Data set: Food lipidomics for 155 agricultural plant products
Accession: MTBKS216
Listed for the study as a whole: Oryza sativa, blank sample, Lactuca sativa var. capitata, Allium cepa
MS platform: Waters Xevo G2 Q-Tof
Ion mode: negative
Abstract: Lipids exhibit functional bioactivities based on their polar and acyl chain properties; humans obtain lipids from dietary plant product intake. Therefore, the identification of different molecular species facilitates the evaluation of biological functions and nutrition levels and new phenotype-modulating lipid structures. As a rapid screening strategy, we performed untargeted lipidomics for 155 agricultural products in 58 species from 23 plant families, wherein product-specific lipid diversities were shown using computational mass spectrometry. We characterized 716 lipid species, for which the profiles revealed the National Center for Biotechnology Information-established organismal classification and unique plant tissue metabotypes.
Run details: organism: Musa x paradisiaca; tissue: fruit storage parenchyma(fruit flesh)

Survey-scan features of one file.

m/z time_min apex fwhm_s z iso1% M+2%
142.8811 5.74 3.8e2 4 - - -
954.7282 5.74 3.5e2 2 - - -
101.9329 5.74 2.5e2 4 - - -
1050.5573 5.74 5.7e2 3 - - -
797.6089 5.74 4.4e2 5 - - -
320.7205 5.74 4.3e2 2 - - -
299.2057 5.74 3.8e2 4 - - -
970.6896 5.74 3.0e2 2 - - -
261.8907 5.74 2.1e2 2 - - -
1086.7517 5.74 2.1e2 4 - - -
984.6936 5.75 3.6e2 1 - - -
106.0405 5.75 2.5e2 5 - - -
698.4784 5.75 2.2e2 2 - - -
1033.6881 5.75 3.2e2 1 - - -
956.7263 5.76 4.4e2 3 - - -
182.8373 5.76 3.6e2 2 - - -
924.5276 5.76 2.6e2 2 - - -
887.6142 5.76 2.1e2 2 - - -
423.4231 5.76 6.3e2 2 - - -
1051.5601 5.76 4.4e2 2 - - -
802.5491 5.76 2.0e2 3 - - -
695.4724 5.77 5.9e2 2 - - -
142.8857 5.77 3.0e2 2 - - -
771.4092 5.77 2.4e2 2 - - -
826.6299 5.77 6.4e2 4 1 18 -
892.6039 5.77 4.0e2 2 - - -
123.0550 5.77 3.8e2 2 - - -
1029.7102 5.77 3.2e2 3 - - -
670.4438 5.77 2.7e2 2 - - -
697.4785 5.78 5.9e2 3 - - -
1032.6959 5.78 5.8e2 3 - - -
1085.7293 5.78 4.4e2 4 - - -
159.9731 5.78 4.2e2 1 - - -
1075.7282 5.78 4.2e2 5 - - -
797.5991 5.78 2.7e2 2 - - -
960.7051 5.79 4.4e2 2 - - -
257.8220 5.79 2.3e2 5 - - -
187.9417 5.79 2.4e2 2 - - -
134.0379 5.79 2.2e2 3 - - -
1063.7072 5.79 5.2e2 5 1 101 -
